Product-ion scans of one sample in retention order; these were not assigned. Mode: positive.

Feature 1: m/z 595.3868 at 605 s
128.9812 (0.033), 130.0230 (0.026),
170.9659 (0.026), 194.9320 (0.025),
215.0892 (0.026), 219.9500 (0.027),
242.0577 (0.025), 259.9449 (0.024),
310.8816 (0.024), 327.2288 (0.057),
346.2429 (0.027), 357.2496 (0.031),
413.2390 (0.030), 488.9997 (0.027),
509.2692 (0.027), 566.2687 (0.034),
576.4057 (0.024), 595.3800 (1.000)

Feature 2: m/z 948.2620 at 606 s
243.9438 (0.106), 323.1955 (0.100),
325.2154 (0.136), 326.2119 (0.121),
327.2314 (1.000), 328.2343 (0.375),
345.2407 (0.254), 346.2465 (0.095),
357.9194 (0.110), 599.2174 (0.093),
616.1937 (0.117), 644.0034 (0.438),
645.0007 (0.100), 754.3168 (0.089),
781.0593 (0.123), 903.2252 (0.099),
945.7129 (0.091), 946.4247 (0.112)

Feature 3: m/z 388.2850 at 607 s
146.9020 (0.149), 149.0177 (0.106),
176.8920 (0.104), 184.0785 (0.113),
206.0848 (0.140), 218.9738 (0.168),
256.7971 (0.115), 266.0835 (0.144),
273.1451 (0.104), 322.1616 (0.098),
326.2179 (0.131), 327.2277 (0.180),
342.0965 (0.120), 350.1233 (0.140),
363.1416 (0.122), 371.2684 (0.098),
380.2767 (0.115), 388.2821 (1.000)

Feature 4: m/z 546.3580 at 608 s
96.0903 (0.072), 104.1069 (0.085),
146.9827 (0.127), 163.0175 (0.091),
181.0213 (0.095), 241.0988 (0.076),
268.1751 (0.082), 341.2972 (0.212),
465.0601 (0.077), 487.2757 (0.282),
488.2807 (0.166), 502.2647 (0.078),
503.3491 (0.075), 529.3705 (0.084),
531.6970 (0.080), 543.3475 (0.118),
543.8555 (0.118), 546.3543 (1.000)

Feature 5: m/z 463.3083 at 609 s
104.1112 (0.105), 120.0922 (0.085),
171.0596 (0.139), 173.0827 (0.089),
184.1002 (0.086), 215.0898 (0.063),
282.8741 (0.088), 286.0662 (0.088),
295.1993 (0.085), 337.1642 (0.083),
377.1898 (0.096), 386.1848 (0.079),
387.9407 (0.078), 401.9450 (0.080),
421.0920 (0.070), 423.2101 (0.098),
439.2570 (0.079), 463.3033 (1.000)

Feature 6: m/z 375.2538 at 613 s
104.1153 (0.101), 169.1052 (0.082),
182.9678 (0.084), 212.8506 (0.088),
221.0018 (0.082), 240.0370 (0.086),
280.8794 (0.098), 290.9848 (0.108),
293.9458 (0.096), 298.8969 (0.108),
331.2169 (0.119), 334.8692 (0.084),
335.1672 (0.098), 341.1147 (0.115),
346.0874 (0.084), 372.7272 (0.093),
373.2173 (0.110), 375.2487 (1.000)

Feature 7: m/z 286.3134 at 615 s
121.0976 (0.087), 123.1164 (0.071),
137.1288 (0.094), 145.0195 (0.091),
153.1642 (0.084), 161.0942 (0.074),
183.0809 (0.078), 185.1359 (0.071),
190.9734 (0.096), 198.9089 (0.077),
217.0962 (0.088), 224.1193 (0.082),
240.9508 (0.078), 253.0510 (0.077),
263.2249 (0.073), 269.2210 (0.074),
284.3321 (0.190), 286.3094 (1.000)

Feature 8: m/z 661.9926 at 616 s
135.0034 (0.140), 188.0966 (0.128),
302.2057 (0.158), 327.2240 (0.109),
343.2241 (0.166), 358.8691 (0.107),
360.2352 (0.117), 365.4058 (0.117),
381.8111 (0.121), 439.2116 (0.107),
546.4647 (0.140), 592.8335 (0.128),
613.2760 (0.109), 617.1881 (0.152),
618.1703 (0.136), 639.9469 (0.123),
641.3422 (0.134), 659.9852 (1.000)

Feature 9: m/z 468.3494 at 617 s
98.9853 (0.189), 131.0872 (0.176),
155.0110 (0.387), 194.9347 (0.201),
203.0221 (0.198), 214.9140 (0.176),
275.9480 (0.217), 283.1820 (0.243),
323.0481 (0.182), 357.8102 (0.224),
397.9687 (0.176), 405.2552 (0.179),
407.3006 (0.179), 425.3035 (0.783),
426.3040 (0.802), 426.3889 (0.176),
450.3338 (1.000), 451.3366 (0.233)

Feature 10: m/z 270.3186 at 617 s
107.0538 (0.788), 156.0942 (0.712),
157.0978 (0.773), 160.9173 (0.409),
161.1294 (0.500), 171.1115 (0.894),
173.0879 (0.727), 173.1403 (0.955),
179.0079 (0.636), 187.9845 (0.470),
213.1264 (0.970), 225.2229 (0.985),
229.0530 (1.000), 231.1814 (0.576),
249.8917 (0.500), 253.2186 (0.636),
256.2138 (0.712)

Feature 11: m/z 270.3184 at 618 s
107.0846 (0.073), 109.0999 (0.095),
123.1185 (0.079), 128.9517 (0.081),
132.9875 (0.073), 136.9293 (0.090),
146.9309 (0.070), 167.0718 (0.071),
169.1076 (0.075), 184.2027 (0.105),
222.1451 (0.083), 231.0845 (0.105),
231.1662 (0.084), 247.0276 (0.116),
254.0362 (0.106), 260.1373 (0.098),
267.1330 (0.073), 270.3151 (1.000)

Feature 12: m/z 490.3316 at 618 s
135.0009 (0.122), 136.1224 (0.129),
158.9691 (0.147), 217.0842 (0.131),
224.9424 (0.110), 285.0067 (0.110),
288.9241 (0.129), 296.1093 (0.135),
394.8897 (0.151), 429.2700 (0.149),
430.2893 (0.116), 447.2841 (0.261),
448.2848 (0.154), 457.3113 (0.147),
459.1474 (0.135), 465.2229 (0.129),
487.2494 (0.112), 490.3248 (1.000)

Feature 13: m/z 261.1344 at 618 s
149.0371 (0.118), 164.9512 (0.120),
184.8867 (0.051), 187.1286 (0.096),
196.9208 (0.153), 203.1417 (0.089),
215.0190 (0.120), 220.1179 (0.085),
221.1348 (0.062), 228.9505 (0.153),
230.0450 (0.107), 259.0971 (0.087),
259.2853 (0.149), 261.1310 (1.000)

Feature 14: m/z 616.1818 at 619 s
90.9767 (0.052), 267.9535 (0.064),
295.9348 (0.057), 312.0265 (0.052),
321.2407 (0.050), 325.2172 (0.048),
463.2292 (0.064), 498.1496 (0.052),
499.2673 (0.050), 507.0123 (0.065),
512.1562 (0.055), 552.5290 (0.066),
556.1611 (0.083), 557.1621 (0.493),
558.1680 (0.301), 559.1631 (0.136),
614.1748 (0.081), 616.1737 (1.000)

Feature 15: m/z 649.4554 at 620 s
179.9785 (0.119), 279.9261 (0.182),
325.2122 (0.115), 327.2298 (0.230),
329.2479 (0.122), 343.2281 (0.160),
345.2484 (0.167), 347.2915 (0.117),
350.8909 (0.135), 354.8162 (0.155),
406.2816 (0.140), 451.7406 (0.126),
486.2572 (0.110), 576.1141 (0.115),
579.1130 (0.149), 598.0341 (0.110),
647.2217 (0.137), 649.4479 (1.000)

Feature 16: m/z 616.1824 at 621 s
327.2271 (0.099), 334.4031 (0.064),
448.8605 (0.075), 471.8831 (0.076),
498.1565 (0.105), 514.9888 (0.078),
543.1385 (0.074), 546.0784 (0.065),
553.3153 (0.062), 555.1749 (0.072),
556.1682 (0.067), 557.1622 (0.597),
558.1724 (0.214), 559.1698 (0.129),
568.8099 (0.074), 593.3712 (0.071),
614.1745 (0.126), 616.1749 (1.000)

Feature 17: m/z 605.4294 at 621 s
140.9596 (0.406), 157.0779 (0.312),
244.9240 (0.348), 264.1717 (0.341),
270.8247 (0.355), 297.1859 (0.391),
327.2289 (1.000), 385.1587 (0.565),
400.2789 (0.355), 406.8957 (0.319),
495.9955 (0.341), 502.1487 (0.348),
540.1511 (0.341), 543.2498 (0.406),
561.8351 (0.464), 575.7703 (0.319),
597.7228 (0.326), 602.4566 (0.319)

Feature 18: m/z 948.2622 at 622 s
123.9414 (0.053), 324.1985 (0.046),
325.2093 (0.062), 327.2293 (1.000),
327.9529 (0.042), 328.2330 (0.104),
331.2299 (0.039), 339.6935 (0.037),
345.2363 (0.070), 464.1507 (0.041),
532.0871 (0.067), 576.9361 (0.037),
616.2067 (0.037), 623.3412 (0.042),
644.0049 (0.274), 653.9478 (0.044),
725.6311 (0.039), 804.7805 (0.044)

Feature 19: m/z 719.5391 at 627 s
98.9875 (0.079), 150.0594 (0.083),
184.0726 (1.000), 185.0736 (0.285),
353.0454 (0.087), 360.8284 (0.080),
365.1318 (0.083), 370.8162 (0.085),
484.8717 (0.087), 485.3056 (0.113),
557.6495 (0.102), 577.4957 (0.088),
585.1394 (0.080), 616.6862 (0.110),
630.0223 (0.098), 644.0085 (0.124),
647.7588 (0.087), 673.7711 (0.088)

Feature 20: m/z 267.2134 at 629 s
144.0886 (0.307), 155.0591 (0.296),
155.0856 (1.000), 156.0894 (0.296),
157.0979 (0.290), 161.9896 (0.330),
169.1003 (0.475), 181.0963 (0.313),
188.9190 (0.307), 195.1141 (0.363),
197.1317 (0.838), 212.1485 (0.335),
223.1134 (0.346), 225.1590 (0.319),
226.1720 (0.374), 234.1169 (0.307),
235.1106 (0.357), 248.1426 (0.391)

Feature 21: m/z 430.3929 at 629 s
225.9822 (0.059), 242.2095 (0.051),
268.2729 (0.046), 271.1655 (0.049),
311.2937 (0.921), 311.8966 (0.050),
312.2976 (0.147), 341.2947 (0.046),
343.1024 (0.046), 352.9370 (0.051),
369.3116 (0.050), 371.1880 (0.046),
375.0630 (0.050), 386.8087 (0.050),
391.2097 (0.053), 407.2105 (0.083),
408.2139 (0.054), 430.3886 (1.000)

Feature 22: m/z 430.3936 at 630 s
111.1132 (0.032), 311.2941 (1.000),
312.2979 (0.170), 430.3889 (0.778)

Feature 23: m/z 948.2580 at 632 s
184.0813 (0.097), 223.1966 (0.087),
323.1974 (0.129), 325.2144 (0.425),
327.2273 (1.000), 328.2307 (0.229),
341.1109 (0.094), 605.8712 (0.085),
616.1744 (0.107), 644.0084 (0.370),
645.0060 (0.166), 731.8848 (0.087),
737.7327 (0.097), 776.3279 (0.084),
797.8007 (0.082), 841.1512 (0.087),
843.7684 (0.087), 879.6188 (0.080)

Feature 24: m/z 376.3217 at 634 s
198.0060 (0.076), 198.9762 (0.053),
211.9427 (0.056), 216.0974 (0.051),
237.9571 (0.050), 247.9419 (0.062),
293.9457 (0.052), 308.9127 (0.060),
313.2036 (0.060), 315.2303 (0.058),
327.8736 (0.048), 328.8653 (0.047),
334.9529 (0.053), 335.2334 (0.047),
336.0063 (0.054), 357.2496 (0.070),
374.2887 (0.073), 376.3174 (1.000)

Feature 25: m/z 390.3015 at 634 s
120.9793 (0.204), 149.0241 (0.163),
215.9599 (0.155), 241.0740 (0.177),
250.0995 (0.168), 250.9342 (0.168),
258.1064 (0.152), 283.2089 (0.157),
325.2123 (0.182), 329.0061 (0.163),
339.0080 (0.166), 339.9907 (0.171),
346.0096 (0.221), 358.0061 (0.229),
360.1557 (0.166), 369.0057 (0.152),
371.2653 (0.362), 390.2997 (1.000)

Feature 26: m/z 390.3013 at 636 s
91.0508 (0.602), 100.9715 (0.625),
167.0771 (0.636), 248.1457 (0.727),
287.2254 (0.693), 296.9801 (0.614),
300.9857 (0.796), 330.9873 (0.602),
331.2771 (0.762), 343.9951 (0.591),
349.1395 (0.591), 354.0970 (0.864),
358.0175 (0.648), 359.9103 (0.602),
369.9086 (0.716), 371.2610 (1.000),
371.7711 (0.602), 378.9233 (0.716)

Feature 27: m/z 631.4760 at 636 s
164.0351 (0.161), 219.1743 (0.116),
255.1574 (0.138), 297.1722 (0.116),
315.2339 (0.135), 318.2516 (0.120),
327.2285 (1.000), 328.2365 (0.202),
365.8053 (0.138), 410.8516 (0.138),
439.3530 (0.114), 473.6921 (0.144),
527.1180 (0.127), 560.1572 (0.125),
560.7132 (0.120), 616.1724 (0.176),
622.0204 (0.127), 625.1613 (0.125)

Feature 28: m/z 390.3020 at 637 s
151.1487 (0.064), 198.9678 (0.062),
215.0367 (0.072), 218.0473 (0.094),
230.9577 (0.079), 237.1504 (0.065),
260.9438 (0.104), 298.1096 (0.107),
327.2289 (0.068), 329.2526 (0.119),
334.1303 (0.075), 349.0073 (0.072),
355.9494 (0.099), 360.0274 (0.101),
371.2629 (0.076), 371.7614 (0.093),
379.7063 (0.100), 390.2968 (1.000)

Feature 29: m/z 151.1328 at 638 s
120.0810 (0.106), 134.0963 (0.267),
135.1046 (1.000), 136.1075 (0.112),
151.1310 (0.181)

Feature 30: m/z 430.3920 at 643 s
97.0645 (0.122), 128.9948 (0.120),
149.1369 (0.118), 207.1806 (0.149),
208.0753 (0.116), 262.0832 (0.116),
297.2821 (0.145), 311.2503 (0.122),
311.2940 (1.000), 312.2966 (0.421),
368.8453 (0.120), 379.2063 (0.129),
393.7205 (0.131), 396.1449 (0.125),
407.2146 (0.133), 410.1823 (0.120),
428.3742 (0.245), 430.3860 (0.985)

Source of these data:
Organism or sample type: Actinomyces naeslundii
MS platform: maXis
Preparation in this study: Biofilm cultures extracted with ethyl acetate, then acetonitrile/methanol; UHPLC Kinetex C18 column, Bruker maXis qTOF, ESI positive mode, m/z 100-2000, data-dependent MS/MS.
Material: bacterial culture extract
Medium: SHI medium
Data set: Actinomyces naeslundi oral isolate
